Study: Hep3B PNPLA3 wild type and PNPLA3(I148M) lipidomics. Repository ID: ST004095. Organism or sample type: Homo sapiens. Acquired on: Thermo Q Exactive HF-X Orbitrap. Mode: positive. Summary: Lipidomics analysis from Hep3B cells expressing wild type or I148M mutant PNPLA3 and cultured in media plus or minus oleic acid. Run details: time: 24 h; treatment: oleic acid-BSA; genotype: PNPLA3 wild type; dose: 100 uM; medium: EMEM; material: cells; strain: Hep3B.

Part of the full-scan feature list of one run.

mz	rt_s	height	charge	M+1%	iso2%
619.566	1285	7.7e6	1	45	-
1793.646	1285	4.1e6	1	93	59
591.534	1285	3.8e6	1	46	-
217.104	1285	1.1e6	-	-	-
948.857	1286	5.6e6	1	72	27
913.762	1286	5.0e6	1	69	33
1767.632	1286	2.8e6	1	124	70
563.539	1286	1.5e6	1	50	-
1039.865	1286	1.2e6	1	73	-
900.681	1286	8.6e5	-	-	-
223.204	1286	6.3e5	-	-	-
901.697	1286	6.2e5	-	-	-
672.525	1286	5.9e5	-	-	-
506.038	1286	5.8e5	-	-	-
593.550	1287	4.8e6	1	43	9
836.805	1287	3.9e6	1	53	-
1060.926	1287	2.9e6	1	87	59
1742.620	1287	1.2e6	-	-	-
313.143	1287	8.8e5	-	-	-
875.789	1287	8.5e5	-	-	-
546.285	1287	8.1e5	-	-	-
996.894	1288	3.1e6	1	90	-
565.518	1288	2.5e6	1	29	-
887.747	1288	1.8e6	1	56	-
923.848	1288	1.4e6	-	-	-
504.041	1288	8.2e5	-	-	-
680.636	1288	7.7e5	-	-	-
822.754	1288	6.6e5	-	-	-
211.133	1288	6.1e5	-	-	-
743.641	1288	5.6e5	-	-	-
871.772	1289	6.4e6	1	64	-
1291.203	1289	4.8e6	1	122	-
381.351	1289	1.8e6	-	-	-
1013.849	1289	1.7e6	-	-	-
565.566	1289	1.1e6	-	-	-
352.245	1289	8.4e5	-	-	-
512.300	1289	7.3e5	-	-	-
725.608	1289	6.9e5	-	-	-
1022.910	1289	6.2e5	-	-	-
654.618	1290	2.6e6	-	-	-
980.865	1290	1.3e6	-	-	-
950.260	1291	4.1e6	-	-	-
1381.250	1291	3.5e6	1	102	-
749.620	1291	3.2e6	-	-	-
951.248	1291	2.8e6	-	-	-
968.634	1291	2.6e6	-	-	-
989.848	1291	2.2e6	-	-	-
1596.467	1291	1.2e6	-	-	-
1000.924	1292	4.4e6	1	65	-
1925.741	1292	2.6e6	1	129	-
1071.004	1292	1.6e6	-	-	-
703.654	1292	1.3e6	-	-	-
243.211	1292	9.4e5	-	-	-
999.909	1293	3.3e6	-	-	-
239.715	1293	2.4e6	-	-	-
239.722	1293	2.2e6	-	-	-
1906.689	1293	2.2e6	-	-	-
239.966	1293	1.7e6	-	-	-
998.903	1293	1.4e6	-	-	-
239.973	1293	1.4e6	-	-	-
214.373	1293	3.3e6	-	-	-
1659.495	1294	6.1e6	1	147	95
632.569	1294	5.2e6	-	-	-
1879.665	1294	4.0e6	1	43	-
208.298	1294	1.8e6	-	-	-
302.791	1294	1.3e6	-	-	-
438.379	1294	1.2e6	-	-	-
717.614	1294	1.1e6	-	-	-
687.630	1295	3.7e6	1	27	-
1852.659	1295	2.9e6	1	119	90
233.462	1295	1.8e6	-	-	-
658.509	1295	1.6e6	-	-	-
713.656	1295	1.4e6	-	-	-
205.519	1295	1.3e6	-	-	-
953.793	1296	7.7e6	1	65	32
941.243	1296	6.8e6	-	-	-
924.596	1296	6.7e6	-	-	-
925.586	1296	4.5e6	-	-	-
942.261	1296	4.1e6	-	-	-
975.912	1296	2.9e6	-	-	-
233.211	1296	2.4e6	-	-	-
967.878	1296	2.2e6	-	-	-
700.607	1296	1.9e6	-	-	-
233.218	1296	1.8e6	-	-	-
205.407	1296	1.6e6	-	-	-
549.487	1296	1.6e6	-	-	-
233.469	1296	1.3e6	-	-	-
556.442	1296	1.0e6	-	-	-
658.595	1297	1.6e6	-	-	-
681.595	1297	1.3e6	-	-	-
202.405	1297	1.2e6	-	-	-
202.516	1297	1.0e6	-	-	-
1826.627	1298	2.7e6	1	115	100
957.866	1298	2.2e6	-	-	-
226.958	1298	1.2e6	-	-	-
956.864	1299	2.2e6	-	-	-
226.714	1299	1.3e6	-	-	-
282.279	1299	1.2e6	-	-	-
989.849	1299	1.1e6	-	-	-
701.583	1299	1.0e6	-	-	-
730.659	1299	1.0e6	-	-	-
226.965	1299	9.0e5	-	-	-
927.776	1300	5.6e6	1	81	32
898.921	1300	3.0e6	-	-	-
914.881	1300	3.0e6	-	-	-
1800.620	1300	2.8e6	1	103	-
949.896	1300	2.4e6	-	-	-
915.897	1300	2.0e6	-	-	-
899.910	1300	1.9e6	-	-	-
226.708	1300	1.4e6	-	-	-
540.447	1300	1.4e6	-	-	-
719.650	1300	1.2e6	-	-	-
452.395	1300	7.7e5	-	-	-
512.415	1300	1.1e6	-	-	-
851.787	1300	9.2e5	-	-	-
565.566	1300	8.9e5	-	-	-
874.787	1300	8.2e5	-	-	-
639.582	1300	7.7e5	-	-	-
732.547	1300	6.8e5	-	-	-
218.211	1300	5.9e5	-	-	-
1036.925	1301	6.5e6	1	83	31
1743.630	1301	5.7e6	-	-	-
1745.641	1301	4.8e6	-	-	-
901.763	1301	4.6e6	-	-	-
937.864	1301	3.8e6	-	-	-
274.274	1301	2.1e6	-	-	-
551.503	1302	3.7e6	1	43	-
1991.972	1303	7.0e6	-	-	-
758.680	1303	3.1e6	-	-	-
1331.230	1303	2.9e6	1	99	-
663.608	1303	2.0e6	-	-	-
1531.436	1303	1.2e6	-	-	-
1316.293	1304	3.3e6	-	-	-
759.673	1304	2.0e6	-	-	-
1352.296	1304	9.9e5	-	-	-
1309.252	1305	5.7e6	1	113	58
681.483	1305	1.1e6	-	-	-
1027.912	1305	9.5e5	1	100	-
1005.857	1305	9.4e5	-	-	-
233.226	1306	6.2e6	-	-	-
219.211	1306	5.3e6	-	-	-
261.258	1306	5.3e6	-	-	-
245.226	1306	4.0e6	-	-	-
674.671	1306	3.4e6	-	-	-
255.210	1306	3.4e6	-	-	-
214.374	1306	3.2e6	-	-	-
235.242	1306	2.5e6	-	-	-
219.760	1306	2.0e6	-	-	-
234.229	1306	1.8e6	-	-	-
271.242	1306	1.6e6	-	-	-
219.649	1306	1.4e6	-	-	-
219.872	1306	1.3e6	-	-	-
219.767	1306	1.3e6	-	-	-
231.211	1306	1.3e6	-	-	-
367.336	1306	8.2e5	-	-	-
247.242	1307	7.7e6	1	18	-
229.195	1307	7.2e6	1	23	-
203.179	1307	6.2e6	1	25	-
217.195	1307	5.7e6	-	-	-
201.164	1307	5.3e6	-	-	-
313.289	1307	5.3e6	1	21	-
651.607	1307	4.0e6	1	59	-
205.195	1307	3.6e6	-	-	-
299.273	1307	3.0e6	-	-	-
327.304	1307	2.6e6	-	-	-
221.226	1307	2.4e6	-	-	-
285.257	1307	2.3e6	-	-	-
386.377	1307	2.0e6	-	-	-
220.214	1307	1.5e6	-	-	-
737.696	1307	1.5e6	-	-	-
202.167	1307	1.4e6	-	-	-
207.211	1307	1.3e6	-	-	-
689.563	1307	1.1e6	-	-	-
739.703	1307	9.3e5	-	-	-
628.499	1307	8.2e5	-	-	-
371.434	1308	4.3e6	-	-	-
367.286	1308	4.2e6	-	-	-
218.978	1308	3.4e6	-	-	-
673.588	1308	3.1e6	1	43	-
219.089	1308	2.6e6	-	-	-
218.866	1308	2.2e6	3	48	-
218.984	1308	1.4e6	-	-	-
1306.326	1308	1.4e6	-	-	-
726.691	1308	1.1e6	-	-	-
1324.180	1308	3.9e6	1	103	-
746.657	1308	3.8e6	-	-	-
1345.249	1309	7.9e6	1	105	57
694.649	1309	5.9e6	-	-	-
695.651	1309	4.4e6	1	28	-
723.511	1309	1.4e6	1	50	-
273.185	1309	1.0e6	-	-	-
851.788	1309	7.1e5	-	-	-
1333.249	1310	4.7e6	1	107	49
663.453	1310	3.7e6	-	-	-
998.911	1310	3.4e6	1	60	-
680.480	1310	1.8e6	-	-	-
925.819	1310	1.1e6	1	71	-
420.318	1310	9.7e5	-	-	-
951.835	1310	8.4e5	-	-	-
1300.262	1311	4.5e6	1	96	-
